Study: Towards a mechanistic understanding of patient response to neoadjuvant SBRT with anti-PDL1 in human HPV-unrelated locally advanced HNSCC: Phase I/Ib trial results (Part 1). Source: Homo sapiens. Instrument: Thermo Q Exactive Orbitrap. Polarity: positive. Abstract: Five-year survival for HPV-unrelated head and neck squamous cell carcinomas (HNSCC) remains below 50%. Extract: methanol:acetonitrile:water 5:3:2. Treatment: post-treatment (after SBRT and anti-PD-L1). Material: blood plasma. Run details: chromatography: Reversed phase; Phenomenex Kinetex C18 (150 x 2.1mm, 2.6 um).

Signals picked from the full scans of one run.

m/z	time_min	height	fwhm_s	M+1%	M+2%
141.102	0.03	2.1e4	2	-	-
730.244	0.07	2.6e4	5	-	-
121.040	0.09	2.4e4	4	-	-
125.024	0.09	2.4e4	4	-	-
82.015	0.09	2.2e4	3	-	-
539.146	0.10	3.4e4	31	-	-
242.982	0.10	2.6e4	5	-	-
241.179	0.10	2.2e4	3	-	-
521.118	0.10	2.2e4	3	-	-
150.055	0.11	2.7e4	14	-	-
159.102	0.11	2.2e4	2	-	-
447.099	0.11	2.0e4	6	-	-
95.061	0.11	1.8e4	5	-	-
111.541	0.12	3.0e4	7	-	-
118.033	0.13	2.3e4	9	-	-
218.139	0.14	2.4e4	5	-	-
190.107	0.15	2.7e4	30	-	-
129.091	0.15	2.1e4	4	-	-
485.112	0.16	2.7e4	10	-	-
207.032	0.16	2.7e4	4	-	-
133.101	0.16	2.5e4	3	-	-
148.097	0.16	2.4e4	10	-	-
227.022	0.16	2.3e4	7	-	-
197.117	0.16	2.1e4	6	-	-
71.050	0.17	2.3e4	4	-	-
171.076	0.18	2.7e4	24	-	-
613.162	0.18	2.5e4	8	-	-
185.092	0.18	2.4e4	5	-	-
204.123	0.18	1.9e4	5	-	-
85.048	0.18	2.0e4	3	-	-
309.131	0.19	2.2e4	3	-	-
168.055	0.19	2.2e4	5	-	-
92.523	0.20	2.4e4	5	-	-
129.979	0.20	2.7e4	14	-	-
172.170	0.21	2.6e4	16	-	-
133.101	0.21	2.2e4	19	-	-
134.060	0.21	2.0e4	3	-	-
85.085	0.22	2.4e4	7	-	-
207.033	0.23	3.3e4	20	-	-
129.055	0.23	1.4e5	3	-	-
189.959	0.23	2.7e4	7	-	-
159.065	0.23	2.5e4	5	-	-
215.164	0.23	2.5e4	24	-	-
221.117	0.23	2.3e4	10	-	-
82.015	0.23	2.2e4	3	-	-
242.982	0.23	2.1e4	6	-	-
521.137	0.24	2.1e4	3	-	-
88.113	0.25	2.7e4	12	-	-
201.148	0.25	2.6e4	20	-	-
730.244	0.25	2.6e4	6	-	-
156.984	0.25	2.4e4	4	-	-
141.102	0.25	2.4e4	14	-	-
169.097	0.25	2.4e4	5	-	-
485.112	0.25	2.1e4	3	-	-
116.972	0.25	2.1e4	4	-	-
129.139	0.25	2.8e4	4	-	-
90.977	0.25	2.8e4	9	-	-
162.112	0.25	2.6e4	6	-	-
107.086	0.26	2.2e4	2	-	-
145.040	0.26	2.1e4	3	-	-
129.055	0.27	1.2e5	2	-	-
117.960	0.28	2.0e4	5	-	-
129.091	0.29	2.3e4	17	-	-
73.029	0.30	2.1e4	4	-	-
76.077	0.30	2.0e4	2	-	-
129.055	0.31	1.3e5	7	-	-
129.102	0.31	2.2e4	5	-	-
75.101	0.31	2.6e4	3	-	-
188.092	0.31	2.4e4	11	-	-
186.112	0.31	2.1e4	5	-	-
162.998	0.31	2.0e4	4	-	-
169.046	0.32	2.8e4	7	-	-
762.178	0.32	2.7e4	7	-	-
730.244	0.32	2.6e4	10	-	-
447.099	0.32	2.4e4	6	-	-
90.977	0.32	2.3e4	3	-	-
189.959	0.32	2.3e4	3	-	-
302.019	0.32	2.3e4	5	-	-
169.097	0.32	2.2e4	3	-	-
263.149	0.33	2.5e4	8	-	-
225.185	0.33	2.5e4	24	-	-
174.991	0.34	2.7e4	2	-	-
146.030	0.34	2.6e4	7	-	-
305.179	0.34	2.6e4	3	-	-
199.133	0.34	2.5e4	14	-	-
200.996	0.34	2.5e4	8	-	-
148.097	0.34	2.3e4	3	-	-
242.982	0.34	2.2e4	2	-	-
130.017	0.34	2.2e4	7	-	-
112.067	0.34	2.1e4	7	-	-
284.266	0.34	2.1e4	9	-	-
193.122	0.35	3.0e4	7	-	-
155.975	0.35	3.0e4	26	-	-
174.076	0.35	2.9e4	7	-	-
150.091	0.35	2.7e4	5	-	-
227.022	0.35	2.5e4	17	-	-
156.984	0.35	2.5e4	5	-	-
97.065	0.35	2.5e4	28	-	-
121.040	0.35	2.4e4	17	-	-
133.050	0.35	2.4e4	11	-	-
117.960	0.35	2.2e4	6	-	-
218.139	0.35	2.1e4	4	-	-
129.979	0.36	2.2e4	11	-	-
668.177	0.38	2.0e4	3	-	-
119.086	0.38	1.8e4	4	-	-
118.065	0.38	2.7e4	14	-	-
150.055	0.38	2.6e4	5	-	-
125.003	0.38	2.5e4	13	-	-
164.920	0.38	2.4e4	10	-	-
267.268	0.38	2.2e4	7	-	-
117.074	0.38	2.1e4	3	-	-
192.050	0.38	1.8e4	3	-	-
69.071	0.39	2.2e4	3	-	-
85.085	0.39	1.9e4	4	-	-
129.055	0.42	1.2e5	2	-	-
200.201	0.42	2.7e4	20	-	-
197.117	0.42	2.2e4	19	-	-
686.178	0.42	1.9e4	5	-	-
137.132	0.42	1.8e4	5	-	-
155.994	0.42	1.8e4	3	-	-
145.040	0.43	2.2e4	4	-	-
168.055	0.43	2.2e4	11	-	-
188.092	0.43	2.2e4	9	-	-
111.541	0.43	2.3e4	2	-	-
139.039	0.44	1.7e4	3	-	-
129.055	0.45	1.1e5	2	-	-
227.164	0.45	2.4e4	28	-	-
281.247	0.45	2.1e4	6	-	-
204.967	0.45	2.0e4	3	-	-
165.127	0.45	1.7e4	2	-	-
159.006	0.46	1.7e4	3	-	-
99.014	0.47	3.3e4	27	-	-
159.065	0.47	2.4e4	15	-	-
300.289	0.47	2.1e4	4	-	-
100.012	0.48	2.5e4	7	-	-
70.041	0.48	1.8e4	3	-	-
189.959	0.49	2.9e4	3	-	-
188.128	0.49	2.8e4	11	-	-
71.050	0.49	2.7e4	17	-	-
411.093	0.49	2.6e4	12	-	-
156.966	0.49	2.3e4	5	-	-
133.050	0.49	2.3e4	5	-	-
164.920	0.49	2.2e4	5	-	-
120.081	0.50	2.6e4	5	-	-
88.113	0.50	2.3e4	7	-	-
762.178	0.50	2.1e4	9	-	-
185.081	0.50	2.0e4	4	-	-
113.096	0.51	2.5e4	17	-	-
119.086	0.51	1.9e4	3	-	-
180.087	0.52	2.6e4	20	-	-
107.086	0.52	2.5e4	13	-	-
150.091	0.52	2.2e4	8	-	-
121.040	0.52	2.5e4	4	-	-
611.187	0.52	2.4e4	4	-	-
241.179	0.52	2.1e4	7	-	-
172.206	0.53	2.8e4	8	-	-
107.040	0.55	1.9e5	2	-	-
158.981	0.55	1.2e5	2	-	-
188.023	0.55	3.1e5	3	-	-
302.003	0.55	3.0e5	3	-	-
170.012	0.55	3.0e5	2	-	-
193.002	0.55	2.6e5	2	-	-
163.003	0.55	2.5e5	3	-	-
276.954	0.55	2.5e5	3	-	-
155.505	0.55	2.3e5	2	-	-
258.944	0.55	2.3e5	2	-	-
170.046	0.55	2.2e5	3	-	-
80.989	0.55	2.2e5	3	-	-
177.518	0.55	2.2e5	2	-	-
157.005	0.55	2.2e5	3	-	-
286.942	0.55	2.0e5	2	-	-
245.915	0.55	2.0e5	2	-	-
148.976	0.55	1.8e5	3	-	-
88.526	0.55	1.7e5	4	-	-
133.968	0.55	1.7e5	2	-	-
193.028	0.55	1.5e5	3	-	-
115.958	0.55	1.5e5	2	-	-
372.924	0.55	1.4e5	2	-	-
155.013	0.55	1.4e5	3	-	-
175.003	0.55	1.2e5	3	-	-
184.003	0.55	8.9e4	2	-	-
185.983	0.55	8.8e4	1	-	-
114.972	0.55	7.7e4	22	-	-
97.534	0.56	3.0e5	3	-	-
181.028	0.56	1.5e5	3	-	-
124.544	0.56	1.4e5	1	-	-
119.988	0.56	1.1e5	1	-	-
111.520	0.56	7.6e4	2	-	-
118.548	0.56	2.4e5	3	-	-
169.529	0.56	1.6e5	2	-	-
171.043	0.57	3.7e5	2	-	-
140.011	0.57	3.6e5	2	-	-
149.016	0.57	3.5e5	2	-	-
170.041	0.57	3.4e5	2	-	-
218.984	0.57	3.2e5	2	-	-
177.051	0.57	3.1e5	2	-	-
165.051	0.57	2.8e5	2	-	-
177.007	0.57	2.7e5	2	-	-
268.015	0.57	2.6e5	2	-	-
96.535	0.57	2.6e5	3	-	-
184.030	0.57	2.6e5	2	-	-
204.989	0.57	2.5e5	2	-	-
136.008	0.57	2.5e5	2	-	-
247.948	0.57	2.4e5	2	-	-
152.535	0.57	2.4e5	2	-	-
260.977	0.57	2.4e5	2	-	-
80.035	0.57	2.3e5	2	-	-
95.543	0.57	2.2e5	2	-	-
89.546	0.57	2.2e5	2	-	-
172.045	0.57	2.2e5	2	-	-
103.521	0.57	1.9e5	2	-	-
140.002	0.57	1.8e5	3	-	-
340.997	0.57	1.7e5	3	-	-
159.014	0.57	1.7e5	2	-	-
310.953	0.57	1.7e5	1	-	-
92.043	0.57	1.7e5	2	-	-
103.533	0.57	1.7e5	3	-	-
92.542	0.57	1.6e5	3	-	-
413.950	0.57	1.6e5	2	-	-
229.938	0.57	1.5e5	2	-	-
254.987	0.57	1.5e5	2	-	-
198.011	0.57	1.4e5	3	-	-
288.023	0.57	1.4e5	2	-	-
325.019	0.57	1.3e5	3	-	-
299.004	0.57	1.3e5	2	-	-
104.050	0.57	1.2e5	2	-	-
71.532	0.57	1.0e5	1	-	-
133.976	0.57	9.5e4	2	-	-
68.983	0.57	3.2e5	3	-	-
212.978	0.57	3.0e5	1	-	-
203.223	0.57	3.0e5	3	-	-
159.024	0.57	2.8e5	2	-	-
107.031	0.57	2.8e5	3	-	-
101.053	0.57	2.5e5	2	-	-
106.029	0.57	2.3e5	4	-	-
328.898	0.57	2.3e5	2	-	-
353.947	0.57	2.2e5	2	-	-
115.087	0.57	2.1e5	2	-	-
218.948	0.57	2.0e5	2	-	-
142.034	0.57	1.8e5	3	-	-
126.983	0.57	1.8e5	3	-	-
442.878	0.57	1.8e5	2	-	-
91.529	0.57	1.7e5	3	-	-
66.020	0.57	1.7e5	2	-	-
143.011	0.57	1.7e5	3	-	-
103.549	0.57	1.7e5	2	-	-
146.500	0.57	1.7e5	2	-	-
225.503	0.57	1.6e5	2	-	-
263.926	0.57	1.5e5	2	-	-
93.025	0.57	1.4e5	3	-	-
92.041	0.57	1.4e5	2	-	-
174.025	0.57	1.4e5	2	-	-
88.953	0.57	1.3e5	2	-	-
190.002	0.57	1.3e5	2	-	-
186.027	0.57	1.2e5	2	-	-
106.992	0.57	1.2e5	2	-	-
75.033	0.57	1.1e5	2	-	-
325.061	0.57	1.0e5	3	-	-
346.908	0.58	3.8e5	2	-	-
213.018	0.58	3.1e5	2	-	-
67.511	0.58	2.8e5	4	-	-
106.964	0.58	2.5e5	1	-	-
474.833	0.58	2.5e5	2	-	-
144.992	0.58	2.5e5	3	-	-
396.885	0.58	2.5e5	2	-	-
318.937	0.58	2.4e5	2	-	-
130.965	0.58	2.3e5	3	-	-
104.532	0.58	2.3e5	3	-	-
177.996	0.58	2.2e5	2	-	-
196.973	0.58	2.1e5	2	-	-
180.044	0.58	2.0e5	4	-	-
410.951	0.58	1.8e5	2	-	-
81.017	0.58	1.7e5	4	-	-
134.012	0.58	1.6e5	3	-	-
499.882	0.58	1.6e5	2	-	-
80.017	0.58	1.6e5	3	-	-
90.020	0.58	1.3e5	3	-	-
74.976	0.58	1.2e5	3	-	-
480.850	0.58	3.5e5	1	-	-
532.860	0.58	3.5e5	1	-	-
300.915	0.58	2.4e5	1	-	-
437.912	0.58	1.8e5	1	-	-
157.029	0.58	1.6e5	3	-	-
79.517	0.58	1.4e5	3	-	-
336.912	0.58	1.4e5	1	-	-
606.864	0.59	3.6e5	2	-	-
304.895	0.59	3.6e5	2	-	-
261.961	0.59	3.6e5	2	-	-
826.803	0.59	3.6e5	1	-	-
332.948	0.59	3.4e5	2	-	-
309.130	0.59	3.1e5	5	-	-
742.838	0.59	3.0e5	1	-	-
101.528	0.59	3.0e5	4	-	-
674.851	0.59	3.0e5	1	-	-
292.914	0.59	2.8e5	2	-	-
560.131	0.59	2.1e5	6	-	-
224.927	0.59	1.6e5	2	-	-
561.128	0.59	1.5e5	4	-	-
386.924	0.59	1.2e5	2	-	-
201.073	0.59	1.1e5	4	-	-
798.826	0.60	2.9e5	1	-	-
662.852	0.60	2.5e5	1	-	-
866.813	0.60	2.5e5	1	-	-
810.826	0.60	2.5e5	1	-	-
597.873	0.60	2.3e5	2	-	-
440.870	0.60	2.3e5	2	-	-
130.492	0.60	1.8e5	4	-	-
372.883	0.60	1.6e5	2	-	-
858.824	0.60	1.5e5	1	-	-
101.004	0.60	1.1e5	4	-	-
748.856	0.60	3.6e5	2	-	-
816.842	0.60	2.5e5	2	-	-
884.829	0.60	2.1e5	2	-	-
952.818	0.60	1.5e5	1	-	-
870.325	0.60	1.4e5	1	-	-
904.317	0.60	1.2e5	2	-	-
137.010	0.60	1.0e5	3	-	-
937.809	0.61	3.6e5	1	-	-
903.816	0.61	3.6e5	2	-	-
631.867	0.61	3.3e5	2	-	-
633.150	0.61	2.8e5	5	56	40
971.803	0.61	2.6e5	2	-	-
836.330	0.61	2.2e5	1	-	-
700.356	0.61	2.0e5	1	-	-
707.841	0.61	1.9e5	1	-	-
827.839	0.61	1.9e5	1	-	-
508.858	0.61	1.8e5	2	-	-
734.349	0.61	1.7e5	1	-	-
802.336	0.61	1.7e5	1	-	-
666.362	0.61	1.7e5	2	-	-
775.827	0.61	1.6e5	1	-	-
501.086	0.61	1.6e5	3	-	-
463.026	0.61	1.6e5	2	-	-
673.848	0.61	1.5e5	1	-	-
843.816	0.61	1.5e5	1	-	-
741.834	0.61	1.5e5	1	-	-
599.001	0.61	1.4e5	2	-	-
768.343	0.61	1.4e5	1	-	-
691.865	0.61	1.3e5	1	-	-
746.889	0.61	1.2e5	1	-	-
644.832	0.61	9.1e4	2	-	-
118.984	0.61	9.1e4	2	-	-
449.010	0.61	8.8e4	2	-	-
187.013	0.61	8.4e4	2	-	-
882.863	0.61	6.8e4	1	-	-
411.093	0.61	3.7e5	5	-	-
337.074	0.61	3.7e5	4	-	-
941.320	0.61	3.6e5	1	-	-
155.079	0.61	3.5e5	2	-	-
948.804	0.61	3.2e5	2	-	-
474.939	0.61	3.1e5	2	-	-
406.952	0.61	2.5e5	3	-	-
161.128	0.61	2.5e5	3	-	-
313.035	0.61	2.4e5	2	-	-
575.105	0.61	2.1e5	3	57	38
199.990	0.61	2.0e5	2	-	-
336.015	0.61	2.0e5	2	-	-
531.013	0.61	1.9e5	2	-	-
610.914	0.61	1.9e5	2	-	-
779.339	0.61	1.8e5	1	78	-
259.064	0.61	1.8e5	2	-	-
110.072	0.61	1.6e5	4	-	-
649.123	0.61	1.6e5	3	-	-
245.048	0.61	1.4e5	1	-	-
395.038	0.61	1.4e5	2	-	-
881.320	0.61	1.4e5	1	-	-
263.056	0.61	1.3e5	4	-	-
338.965	0.61	1.2e5	2	-	-
374.964	0.61	1.1e5	2	-	-
666.988	0.61	1.0e5	2	-	-
427.067	0.61	9.8e4	2	-	-
286.951	0.61	8.6e4	2	-	-
188.176	0.62	3.5e5	2	-	-
922.799	0.62	3.4e5	2	-	-
301.141	0.62	3.3e5	5	-	-
170.092	0.62	3.0e5	4	-	-
258.899	0.62	2.9e5	2	-	-
542.927	0.62	2.1e5	2	-	-
122.925	0.62	2.1e5	1	-	-
813.332	0.62	2.0e5	1	97	-
608.868	0.62	1.9e5	1	-	-
711.351	0.62	1.7e5	1	-	-
228.879	0.62	1.6e5	1	-	-
192.074	0.62	1.5e5	1	-	-
108.949	0.62	1.3e5	2	-	-
189.134	0.62	1.2e5	3	-	-
195.099	0.62	1.1e5	3	-	-
516.998	0.62	8.8e4	1	-	-
731.841	0.62	3.5e5	1	-	-
901.810	0.62	1.9e5	2	-	-
969.797	0.62	1.3e5	2	-	-
462.861	0.62	1.2e5	1	-	-
394.874	0.62	1.2e5	1	-	-
834.822	0.62	1.1e5	2	-	-
181.083	0.62	8.9e4	2	-	-
598.964	0.63	3.7e5	1	-	-
285.988	0.63	2.7e5	2	-	-
436.858	0.63	2.4e5	1	-	-
473.956	0.63	2.2e5	1	-	-
459.940	0.63	1.9e5	1	-	-
